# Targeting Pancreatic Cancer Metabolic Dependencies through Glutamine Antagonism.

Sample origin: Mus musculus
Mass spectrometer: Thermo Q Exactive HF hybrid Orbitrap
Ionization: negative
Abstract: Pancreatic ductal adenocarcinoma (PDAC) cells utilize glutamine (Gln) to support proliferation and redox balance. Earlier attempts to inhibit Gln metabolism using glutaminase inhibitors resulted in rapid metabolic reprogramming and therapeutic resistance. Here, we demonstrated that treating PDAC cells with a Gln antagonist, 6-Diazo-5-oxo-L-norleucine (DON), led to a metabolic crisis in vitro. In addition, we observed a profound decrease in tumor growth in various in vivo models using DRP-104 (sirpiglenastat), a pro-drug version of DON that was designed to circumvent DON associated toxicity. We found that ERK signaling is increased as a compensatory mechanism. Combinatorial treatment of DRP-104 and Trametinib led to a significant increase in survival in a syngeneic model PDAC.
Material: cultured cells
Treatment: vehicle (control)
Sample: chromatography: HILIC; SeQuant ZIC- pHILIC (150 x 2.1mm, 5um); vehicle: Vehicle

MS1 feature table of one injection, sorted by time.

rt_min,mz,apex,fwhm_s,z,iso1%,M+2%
8.95,121.8895,3.5e4,18,-,-,-
8.95,172.9978,3.1e4,25,-,-,-
8.95,78.0121,3.0e4,5,-,-,-
8.95,76.9810,2.9e4,24,-,-,-
8.97,116.0930,1.0e5,9,-,-,-
8.97,116.0474,7.4e4,16,-,-,-
8.97,122.1086,6.5e4,16,-,-,-
8.97,122.0594,4.7e4,16,-,-,-
8.97,127.8961,4.6e4,104,-,-,-
8.97,157.0499,3.4e4,29,-,-,-
9.00,121.0809,3.3e4,16,-,-,-
9.00,155.9461,3.1e4,45,-,-,-
9.00,121.9348,3.0e4,10,-,-,-
9.02,255.1090,4.4e4,39,-,-,-
9.04,78.0111,2.9e4,8,-,-,-
9.06,116.0935,8.1e4,20,-,-,-
9.08,140.0705,1.2e5,107,-,-,-
9.08,292.8904,6.0e4,5,-,-,-
9.08,82.9529,4.1e4,84,-,-,-
9.08,78.0135,2.6e4,5,-,-,-
9.10,260.0878,4.1e4,20,-,-,-
9.10,121.9139,3.3e4,7,-,-,-
9.10,121.9367,2.9e4,7,-,-,-
9.12,565.1736,8.7e4,12,1,26,-
9.12,89.0415,5.2e4,59,-,-,-
9.12,283.0803,5.1e4,12,-,-,-
9.12,78.0348,3.4e4,27,-,-,-
9.15,493.1707,6.5e4,21,1,24,-
9.15,345.0790,6.2e4,20,-,-,-
9.15,344.0578,4.5e4,24,1,16,-
9.15,216.9419,4.3e4,22,-,-,-
9.15,362.1018,3.7e4,12,1,22,-
9.15,179.0553,3.4e4,26,-,-,-
9.15,78.0124,3.4e4,9,-,-,-
9.17,94.9963,1.0e5,13,-,-,-
9.17,282.1707,9.6e4,11,1,12,-
9.17,166.0927,7.4e4,24,-,-,-
9.17,374.1671,4.8e4,19,1,18,-
9.17,179.0342,3.6e4,14,-,-,-
9.17,121.9351,3.5e4,7,-,-,-
9.17,587.1559,3.4e4,16,1,20,-
9.17,121.8896,3.3e4,9,-,-,-
9.17,78.0360,2.6e4,8,-,-,-
9.19,179.0340,3.3e4,11,-,-,-
9.19,135.0293,2.6e4,10,-,-,-
9.22,114.0331,7.0e4,19,-,-,-
9.22,78.0347,3.2e4,13,-,-,-
9.22,121.9337,3.2e4,16,-,-,-
9.22,283.0807,3.0e4,12,-,-,-
9.22,471.1265,2.8e4,21,-,-,-
9.24,281.9961,5.1e4,10,-,-,-
9.24,120.0923,4.3e4,11,-,-,-
9.24,120.0442,3.6e4,9,-,-,-
9.26,94.9958,9.5e4,6,-,-,-
9.26,166.0912,6.9e4,8,-,-,-
9.26,121.8913,3.2e4,6,-,-,-
9.28,166.0141,7.6e4,9,-,-,-
9.28,127.9824,6.3e4,9,-,-,-
9.28,174.9540,5.0e4,30,-,-,-
9.28,367.1169,4.6e4,46,-,-,-
9.28,172.9153,3.2e4,18,-,-,-
9.28,76.9565,2.7e4,20,-,-,-
9.30,94.9628,1.1e5,13,-,-,-
9.30,145.0606,9.0e4,10,-,-,-
9.30,168.0492,8.1e4,63,-,-,-
9.32,114.0773,6.1e4,9,-,-,-
9.32,120.0929,3.4e4,11,-,-,-
9.32,172.9990,3.2e4,11,-,-,-
9.32,155.9460,3.1e4,27,-,-,-
9.32,78.0126,2.8e4,14,-,-,-
9.34,172.9164,2.8e4,13,-,-,-
9.36,166.0146,7.4e4,41,-,-,-
9.36,91.0054,3.6e4,14,-,-,-
9.38,105.0180,9.9e4,21,-,-,-
9.38,128.0358,3.9e4,4,-,-,-
9.38,165.9787,3.2e4,50,-,-,-
9.38,91.0374,3.1e4,18,-,-,-
9.47,180.1092,7.6e4,6,1,9,-
9.47,166.0138,5.8e4,8,-,-,-
9.47,392.1664,5.2e4,27,-,-,-
9.47,127.9822,4.5e4,8,-,-,-
9.47,121.9109,3.7e4,17,-,-,-
9.47,121.8888,3.0e4,11,-,-,-
9.47,78.0118,2.8e4,8,-,-,-
9.49,151.0601,1.1e5,13,-,-,-
9.49,94.9960,9.4e4,8,-,-,-
9.49,190.1399,7.8e4,9,-,-,-
9.49,216.0981,6.6e4,20,1,12,-
9.49,89.0415,5.4e4,21,-,-,-
9.52,180.1102,8.9e4,9,1,7,-
9.52,180.0230,7.6e4,14,1,12,-
9.52,259.0039,4.6e4,13,-,-,-
9.52,242.0402,4.2e4,21,-,-,-
9.52,146.9648,3.5e4,11,-,-,-
9.52,78.0355,3.0e4,23,-,-,-
9.52,415.1305,2.9e4,17,-,-,-
9.54,401.1804,1.5e5,16,-,-,-
9.54,383.1213,1.3e5,13,1,17,-
9.54,259.1291,5.9e4,34,-,-,-
9.54,93.0332,4.3e4,18,-,-,-
